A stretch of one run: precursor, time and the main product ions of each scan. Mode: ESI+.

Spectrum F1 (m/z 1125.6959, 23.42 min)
310.7620/0.115 333.0586/0.096 347.0883/0.171 464.2091/0.169 484.4066/0.209 497.2970/0.145 499.2933/0.088 526.2424/0.095 534.2025/0.110 578.6617/0.154 611.3442/0.088 639.6907/0.656 756.9431/0.212 771.6366/0.133 801.6357/0.113 809.4608/0.130 837.7050/0.156 849.6180/0.208 870.0387/0.103 921.7681/0.131 956.5215/0.143 962.4577/0.083 963.9006/0.240 983.9278/0.196 1040.7242/0.301 1065.5104/0.363 1067.6848/1.000 1074.8904/0.154 1077.0764/0.196 1078.5305/0.086 1079.2842/0.193 1090.1053/0.136 1097.3140/0.121 1108.0522/0.169 1109.4515/0.104 1125.6948/0.643

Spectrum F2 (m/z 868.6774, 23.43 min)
184.0147/1.000 528.2638/0.040 630.6072/0.052 648.6002/0.044 683.5500/0.060 792.6789/0.300 808.6728/0.033 809.7045/0.055 810.7221/0.170

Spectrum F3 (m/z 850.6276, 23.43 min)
146.9818/0.131 184.0733/0.739 423.3821/0.055 627.6238/0.022 666.6151/0.367 667.6194/1.000 709.6114/0.087 790.6089/0.130 791.6115/0.472

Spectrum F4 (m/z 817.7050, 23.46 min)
184.0369/1.000 185.0063/0.271 186.0005/0.077 774.6351/0.026 799.6770/0.120

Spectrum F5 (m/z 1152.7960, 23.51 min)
626.5779/0.262 648.7003/0.490 663.4156/0.080 666.6774/0.470 768.4082/0.344 815.7638/0.151 824.8857/0.260 835.7508/0.179 836.6357/0.441 837.8805/0.165 838.7264/1.000 857.5737/0.247 868.9211/0.156 970.1389/0.153 990.7198/0.637 1088.0220/0.594 1092.8176/0.405 1093.9305/0.739 1103.2021/0.328 1133.7024/0.325 1134.9738/0.918 1135.8789/0.620

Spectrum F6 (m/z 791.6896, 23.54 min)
184.0927/1.000 185.0782/0.240 186.0510/0.073 666.7859/0.100 667.6653/0.127 772.8543/0.022 773.7440/0.079

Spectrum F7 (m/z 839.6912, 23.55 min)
146.9818/0.291 147.9848/0.029 184.0733/0.567 634.6418/0.062 654.6149/0.101 655.6181/0.300 656.6225/1.000 779.6110/0.134 780.6141/0.728 839.6880/0.097

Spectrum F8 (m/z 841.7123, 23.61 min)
184.0474/1.000 184.8576/0.026 656.6313/0.027 780.6933/0.031 781.6874/0.181 782.6743/0.103 811.4546/0.107 812.3975/0.044 823.7271/0.123

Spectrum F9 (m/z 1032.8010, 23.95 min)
252.2688/0.075 264.2684/1.000 282.2792/0.149 368.3899/0.024 602.6251/0.030 614.6251/0.093 616.6353/0.028 632.6344/0.249 956.7402/0.028

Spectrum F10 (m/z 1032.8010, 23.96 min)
614.6110/0.024 632.6566/0.577 650.6226/0.131 794.7058/0.031 956.7680/1.000 974.6821/0.273

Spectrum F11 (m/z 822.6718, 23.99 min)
184.0310/1.000 548.5790/0.029

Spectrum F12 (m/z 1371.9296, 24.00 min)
547.5851/0.255 548.6195/0.296 549.7108/0.138 550.7014/0.207 551.5297/0.117 573.7366/0.224 576.6803/0.148 691.8787/0.077 795.4674/0.119 796.4973/0.162 805.4257/0.129 822.3823/0.620 823.5314/0.806 824.6083/1.000 825.5586/0.806 835.4012/0.056 849.6091/0.063 850.5507/0.239 851.6470/0.167 865.6145/0.071 905.6420/0.153 984.7278/0.106 1087.5624/0.076 1165.1388/0.055 1184.6440/0.127 1221.4536/0.180 1229.0730/0.281 1232.6638/0.070 1286.9838/0.216 1298.2200/0.124 1303.9119/0.097 1312.0925/0.129 1315.0100/0.106 1327.7407/0.115 1353.2184/0.210 1353.8834/0.229

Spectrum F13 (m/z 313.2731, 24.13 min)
95.0756/0.357 109.1500/0.305 111.0851/0.090 123.1037/0.260 125.1505/0.057 137.1062/0.138 165.2133/0.052 173.0371/0.032 221.1655/0.086 239.2076/0.876 257.2246/1.000

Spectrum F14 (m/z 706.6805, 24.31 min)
90.0030/0.046 94.9247/0.048 116.0799/0.049 127.9050/0.044 165.9123/0.052 184.0733/0.948 185.0789/0.075 264.2684/0.233 295.9862/0.048 327.0779/0.174 328.0818/0.065 375.1240/0.049 453.2184/0.421 454.2217/0.366 462.5312/0.047 523.0438/0.044 579.3589/0.553 580.3630/1.000 623.5978/0.045

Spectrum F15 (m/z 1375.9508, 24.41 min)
522.5236/0.322 547.5936/0.612 548.5942/0.514 575.5267/1.000 576.6707/0.736 800.5320/0.500 801.4666/0.150 809.6837/0.433 852.4810/0.114 855.5555/0.443 1010.8672/0.130 1121.8297/0.748 1311.1414/0.247 1322.4852/0.116 1358.0908/0.662

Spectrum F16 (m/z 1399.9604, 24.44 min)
521.4999/0.043 547.6316/0.097 548.5136/0.392 549.5350/0.305 550.4354/0.246 573.4119/0.366 575.5032/0.618 576.5710/0.186 577.5951/0.110 578.6390/0.057 579.4597/0.066 601.6161/0.129 798.4801/0.041 807.3867/0.038 821.4646/0.136 822.4608/0.431 823.5090/0.833 824.5966/0.448 825.4690/0.402 832.6086/0.060 833.6592/0.048 834.6779/0.076 849.9261/0.185 850.7374/0.323 851.5607/0.721 852.6656/1.000 853.5221/0.277 865.4209/0.051 876.7465/0.046 1028.8147/0.053 1145.7151/0.094 1147.6030/0.045 1353.1575/0.045 1381.1055/0.042 1382.1321/0.047 1399.9513/0.212

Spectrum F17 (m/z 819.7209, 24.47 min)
184.0609/1.000 185.0329/0.262 186.0291/0.090 801.8302/0.117

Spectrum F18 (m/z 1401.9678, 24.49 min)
547.4882/0.235 549.7563/0.170 550.6562/0.161 574.7465/0.272 575.6317/0.385 576.6454/1.000 577.5947/0.115 578.5972/0.096 602.5707/0.454 793.9032/0.152 823.3269/0.198 825.5945/0.345 827.6761/0.187 836.2324/0.480 840.1112/0.242 847.5579/0.277 851.4849/0.238 855.7192/0.235 862.6738/0.106 875.8123/0.161 993.9677/0.106 1033.7860/0.282 1122.5590/0.149 1144.8749/0.139 1146.9138/0.204 1147.7924/0.094 1159.8644/0.168 1173.6534/0.292 1174.5814/0.183 1217.0046/0.243 1231.8843/0.118 1277.3419/0.096 1304.1644/0.132 1342.1842/0.236 1366.2271/0.111 1383.0360/0.348

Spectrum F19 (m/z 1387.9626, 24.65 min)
536.3575/0.063 561.4970/0.070 562.5471/0.054 564.4402/0.058 575.9102/0.063 578.6382/0.057 589.4944/0.075 668.6223/0.064 793.5782/0.085 809.5930/0.054 810.3538/0.054 811.4756/0.125 813.6467/0.063 821.4513/0.220 822.4189/0.121 823.4166/0.109 824.4387/0.107 836.3805/0.088 837.7142/0.070 849.4674/0.434 850.8604/0.058 865.6450/0.080 866.5220/0.066 867.6603/0.058 877.6031/0.102 1022.4539/0.076 1081.7395/0.060 1131.7968/0.103 1143.9805/0.070 1190.9559/0.083 1302.8834/0.064 1328.0096/0.083 1330.9010/0.055 1351.3944/0.052 1370.0848/0.103 1387.9652/1.000

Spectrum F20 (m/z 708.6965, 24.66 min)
184.0787/0.048 321.3737/0.050 323.3954/0.046 339.2985/0.059 340.3057/0.044 371.4288/0.082 409.3500/0.799 411.4753/0.148 427.5082/0.041 435.4008/0.090 437.4361/0.702 453.3967/0.046 463.4654/0.257 465.4998/1.000 467.4836/0.177 469.4325/0.047 491.4567/0.274 493.4603/0.944 519.5486/0.080 521.4966/0.491 549.5871/0.040 575.5058/0.199 580.9706/0.058 582.2086/0.087 603.5175/0.320 617.6345/0.056 648.6625/0.089 649.8980/0.095 650.7527/0.435 653.7061/0.105 663.5344/0.055 665.7147/0.049 673.6325/0.260 681.7304/0.042 690.6662/0.719 691.6775/0.655

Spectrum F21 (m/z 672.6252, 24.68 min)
654.6522/1.000

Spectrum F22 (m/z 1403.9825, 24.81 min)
419.0467/0.080 547.5149/0.181 548.5817/0.095 549.6083/0.052 550.6290/0.078 575.5298/1.000 576.5724/0.595 577.5106/0.504 578.6263/0.064 583.1920/0.119 590.5157/0.113 603.6448/0.139 809.8787/0.132 827.0358/0.097 827.9149/0.075 829.5000/0.173 837.3514/0.084 852.4147/0.090 854.9586/0.069 857.5016/0.161 883.6415/0.075 896.6771/0.129 966.8726/0.074 1040.0426/0.067 1149.8582/0.080 1219.0195/0.248 1241.8993/0.142 1321.8577/0.193 1331.5383/0.113 1347.2057/0.130 1357.1172/0.138 1358.9073/0.115 1359.9449/0.063 1384.9485/0.236 1386.0891/0.506 1392.1472/0.090

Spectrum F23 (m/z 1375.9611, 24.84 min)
521.5714/0.026 523.2009/0.034 527.4623/0.053 547.3971/0.132 549.7299/0.263 575.6001/0.223 579.3671/0.126 601.4314/0.113 770.5220/0.032 779.3506/0.108 795.9358/0.046 797.5258/0.219 799.3994/0.156 800.7196/0.175 808.3807/0.066 823.4840/0.127 825.5811/0.195 826.7064/0.172 851.6760/0.115 852.6443/0.074 853.6422/0.190 854.4802/0.075 887.6493/0.033 1011.1566/0.181 1012.0443/0.051 1088.1763/0.102 1155.5532/0.175 1286.2905/0.183 1297.2633/0.154 1315.6139/0.113 1317.4879/0.045 1332.1914/0.209 1357.9816/0.093 1375.9438/1.000

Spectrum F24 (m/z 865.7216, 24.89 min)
116.1519/0.042 116.1561/0.047 120.9283/0.054 146.9818/0.139 184.0731/0.146 185.0713/0.057 217.2660/0.051 343.3753/0.057 413.8630/0.048 670.0486/0.053 682.6467/1.000 723.9888/0.055 806.6412/0.414

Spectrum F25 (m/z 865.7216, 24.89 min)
575.5104/0.049 583.2671/0.046 591.6872/0.021 611.5424/0.041 682.7828/0.058 724.8777/0.033 805.6315/0.051 806.7236/1.000 822.6174/0.020 847.6861/0.035

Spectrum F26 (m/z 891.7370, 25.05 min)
115.1197/0.183 137.8347/0.204 165.0813/0.172 264.1352/0.241 448.6711/0.172 506.2693/0.199 592.8802/0.170 592.9270/0.166 609.4523/0.466 621.2540/0.207 638.5956/0.189 656.7107/0.205 708.6619/1.000 728.6008/0.219 798.9409/0.230 832.6496/0.506 849.9056/0.212

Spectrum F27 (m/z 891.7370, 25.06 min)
299.2394/0.035 343.0831/0.047 575.5143/0.110 576.6542/0.121 592.5740/0.208 595.5637/0.073 597.5101/0.220 598.6067/0.048 608.4418/0.037 609.5519/0.552 610.5737/0.150 611.4636/0.067 619.4293/0.048 620.7073/0.064 621.7337/0.035 625.5795/0.047 626.4789/0.032 635.6531/0.081 636.8563/0.058 637.4678/0.154 638.5222/0.103 639.6101/0.032 672.5688/0.038 706.6493/0.081 708.7849/0.034 787.6544/0.039 804.5474/0.050 809.6553/0.102 815.4341/0.034 831.8229/0.126 832.6537/1.000 833.7277/0.176 848.9855/0.105 856.8387/0.038 873.4902/0.045 874.7446/0.038

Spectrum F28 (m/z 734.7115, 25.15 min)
184.0345/1.000 185.0800/0.080 349.1951/0.056 365.2245/0.104 366.3873/0.077 367.3506/0.264 412.3286/0.030 432.3659/0.079 433.5007/0.031 450.4052/0.038 465.4856/0.240 467.4344/0.380 478.4946/0.042 480.5319/0.041 489.5486/0.029 491.3077/0.076 493.5574/0.104 494.4957/0.053 496.3681/0.070 517.5461/0.044 519.5422/0.074 521.4022/0.033 549.5668/0.235 576.6543/0.030 583.4518/0.031 593.6827/0.060 649.6486/0.127 656.6935/0.045 658.7311/0.686 674.7461/0.330 676.7201/0.785 677.7110/0.042 699.6830/0.079 716.7545/0.673 717.7612/0.340 725.7711/0.059

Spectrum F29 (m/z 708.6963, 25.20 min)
341.3141/0.053 632.0021/0.092 632.6850/0.740 648.6769/0.024 650.6514/1.000 651.4400/0.030 652.3787/0.020 672.5557/0.027 690.5322/0.108 691.3040/0.052

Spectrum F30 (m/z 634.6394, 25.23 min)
252.2687/0.104 253.2720/0.127 254.2757/0.040 264.2685/0.759 265.2718/1.000 266.2742/0.290 282.2791/0.174 283.2825/0.227 284.2846/0.080 368.3892/0.043 369.3922/0.036 616.6353/0.111 634.6444/0.073

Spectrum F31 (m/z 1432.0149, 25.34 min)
329.7533/0.210 547.6061/1.000 567.1083/0.122 575.5620/0.486 576.5203/0.221 577.3964/0.122 579.7101/0.522 581.2675/0.268 585.4078/0.212 604.5753/0.422 836.6636/0.243 837.5306/0.660 839.4078/0.143 850.5371/0.823 852.6086/0.238 853.5238/0.443 855.4731/0.215 856.5151/0.404 857.6442/0.542 865.4196/0.157 870.6306/0.171 871.4293/0.223 877.7092/0.436 885.6283/0.323 892.0067/0.306 1149.1887/0.126 1150.0387/0.150 1153.8585/0.232 1203.6912/0.166 1256.5225/0.207 1355.4496/0.180 1371.7662/0.363 1372.6106/0.195 1384.9829/0.134 1389.0385/0.298 1413.8834/0.333

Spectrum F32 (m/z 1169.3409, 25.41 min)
408.3627/0.358 529.3679/0.479 595.4243/0.106 650.9473/0.237 771.5802/0.313 840.6251/0.410 887.5422/0.273 891.8305/0.214 918.2078/0.141 1058.0580/0.180 1058.9279/0.611 1066.3881/0.164 1082.5671/0.487 1114.0354/0.435 1114.9403/0.259 1133.8315/0.515 1147.0930/0.320 1152.8541/0.623 1158.9529/1.000

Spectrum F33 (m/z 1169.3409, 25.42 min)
545.4301/0.252 577.4808/0.809 595.0740/0.294 600.3262/0.395 603.7897/0.129 777.7246/0.164 807.3854/0.209 816.7966/0.239 835.6928/0.322 865.6467/0.187 876.5369/0.246 895.5415/0.279 911.5681/0.305 912.9848/0.229 918.7450/0.326 925.4982/0.290 941.8021/0.287 973.7002/0.154 987.8076/0.246 993.8308/0.331 1002.9490/0.134 1026.9558/0.176 1036.8027/0.397 1063.1439/0.443 1085.9581/0.508 1090.0214/0.148 1097.9077/0.196 1104.9790/0.314 1109.4751/1.000 1111.8906/0.381 1113.9624/0.766 1122.8407/0.833 1126.0481/0.295 1133.0145/0.231 1137.5654/0.169 1151.8448/0.996

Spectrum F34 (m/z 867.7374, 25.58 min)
294.2921/0.059 311.3488/0.064 312.2783/0.069 317.2746/0.070 519.5747/0.186 520.5419/0.504 521.4661/0.623 522.5056/0.426 550.7572/0.049 585.4116/0.299 593.6196/0.061 594.6758/0.070 595.6265/0.140 597.6668/0.076 599.6987/0.057 611.5764/0.185 612.5263/0.055 613.5682/0.136 623.6541/0.060 624.5741/0.167 660.7821/0.051 682.6315/0.077 684.7150/0.059 686.7771/0.071 687.8307/0.066 726.8442/0.075 782.6323/0.595 790.6419/0.068 807.9125/0.257 808.7559/1.000 809.7544/0.085 820.7330/0.049 824.7969/0.071 848.9495/0.057 849.8724/0.174 850.8212/0.513

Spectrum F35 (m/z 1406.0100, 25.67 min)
385.1943/0.323 547.5808/0.180 577.5417/1.000 579.5833/0.227 589.6894/0.339 825.3433/0.247 827.5428/0.568 828.4592/0.204 829.3344/0.419 845.5107/0.370 851.3434/0.304 852.3219/0.280 853.9254/0.233 872.5991/0.229 885.7323/0.271 923.8402/0.354 965.9329/0.311 1051.3457/0.438 1149.6906/0.198 1189.9435/0.242 1231.8551/0.287 1239.0255/0.295 1251.3562/0.210 1252.2570/0.355 1256.4739/0.201 1278.4463/0.378 1289.6277/0.212 1307.6493/0.307 1315.2803/0.198 1335.2019/0.356 1337.8286/0.225 1347.0085/0.167 1350.7889/0.296 1358.9414/0.173 1388.1646/0.214 1389.0316/0.633

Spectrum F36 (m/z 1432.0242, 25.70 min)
547.6415/0.028 575.4913/0.041 577.5754/0.215 578.5727/0.251 579.6220/0.329 580.6326/0.189 581.5277/0.079 603.6808/0.046 713.4766/0.023 753.9326/0.026 825.6885/0.040 835.5594/0.054 837.5934/0.033 839.4862/0.026 850.6008/0.034 851.5223/0.223 852.5709/0.654 853.5806/1.000 854.5485/0.779 855.6357/0.318 857.6519/0.108 863.6011/0.031 867.6086/0.028 869.5898/0.028 870.5151/0.020 871.5958/0.020 877.5183/0.049 885.6320/0.067 1113.7814/0.022 1149.2407/0.024 1175.8922/0.032 1176.9227/0.025 1182.0238/0.025 1284.6996/0.030 1399.5149/0.021 1413.3804/0.049

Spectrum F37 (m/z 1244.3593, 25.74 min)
622.6819/0.038 697.7735/0.036 741.9487/0.026 864.6423/0.116 879.6545/0.107 890.8358/0.035 894.7167/0.037 895.7391/0.160 897.0135/0.131 904.6686/0.025 905.4683/0.052 909.9421/0.097 910.9069/0.108 913.6645/0.028 923.0055/0.043 923.9023/0.232 925.0485/0.024 958.2817/0.025 959.8525/0.039 961.5791/0.057 963.9173/0.044 1062.6687/0.044 1111.9647/0.054 1113.0103/0.049 1161.6882/0.071 1176.0995/0.043 1178.4404/0.052 1184.7162/0.129 1186.0096/0.101 1186.8922/0.020 1188.5659/0.109 1196.1156/0.044 1205.0614/0.026 1212.8082/0.035 1225.9490/1.000 1227.0204/0.403

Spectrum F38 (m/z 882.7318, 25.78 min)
197.0130/1.000 203.1311/0.021 205.1063/0.022 217.1378/0.022 237.0532/0.055 273.2564/0.025 327.3482/0.026 341.2622/0.025 395.4093/0.030 421.4391/0.021 463.3549/0.036 477.4155/0.026 531.4567/0.025 545.4387/0.033 599.5630/0.040 601.5139/0.036 613.6284/0.043 625.4769/0.027 647.6021/0.022 681.6708/0.373 783.6554/0.021 864.7766/0.028 865.6972/0.469

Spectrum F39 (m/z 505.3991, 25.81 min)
123.1518/0.150 149.1173/0.154 152.1842/0.157 191.0718/0.141 205.1837/0.451 253.0352/0.485 267.2452/0.446 269.1305/0.244 271.2066/0.155 282.0659/0.172 283.2322/0.553 285.2631/0.284 297.3214/0.234 301.0717/0.226 311.3319/0.341 329.3622/0.203 370.0833/0.228 378.9544/0.288 381.3045/0.329 404.2819/0.161 408.5025/0.164 420.0350/0.160 421.1131/0.351 436.9876/0.178 438.7417/0.157 445.2480/0.214 446.2045/0.173 447.1340/1.000 461.3667/0.147 463.4109/0.414 469.4656/0.681 475.7212/0.171 478.4313/0.197 486.8136/0.448 488.4831/0.669 496.9133/0.432

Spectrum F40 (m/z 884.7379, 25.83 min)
197.0017/1.000 197.9981/0.490 198.9608/0.103 204.2339/0.028 205.1430/0.051 217.1577/0.050 231.1474/0.056 237.1168/0.057 238.1230/0.041 340.1594/0.027 355.3799/0.027 397.4083/0.029 524.3936/0.027 556.4445/0.042 580.5061/0.035 599.6849/0.035 600.6024/0.056 601.6495/0.081 602.4652/0.058 603.5445/0.050 613.5693/0.037 614.6674/0.054 615.6193/0.046 626.4885/0.029 628.5851/0.045 629.5234/0.045 648.5748/0.030 681.6434/0.049 682.6718/0.237 683.7008/0.503 717.5479/0.037 743.7421/0.099 785.7094/0.059 797.3870/0.027 866.8518/0.064 867.6870/0.680

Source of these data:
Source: Homo sapiens
Acquired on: LTQ Orbitrap Velos
Strain: Huh7 cell line
Method: positive ion mode lipidomics, LC-MS/MS
Treatment: mock infection
Material: cultured cells (lipid extract)
Time: 48 h post infection
Title: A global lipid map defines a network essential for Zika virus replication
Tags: lipidomics, Zika virus
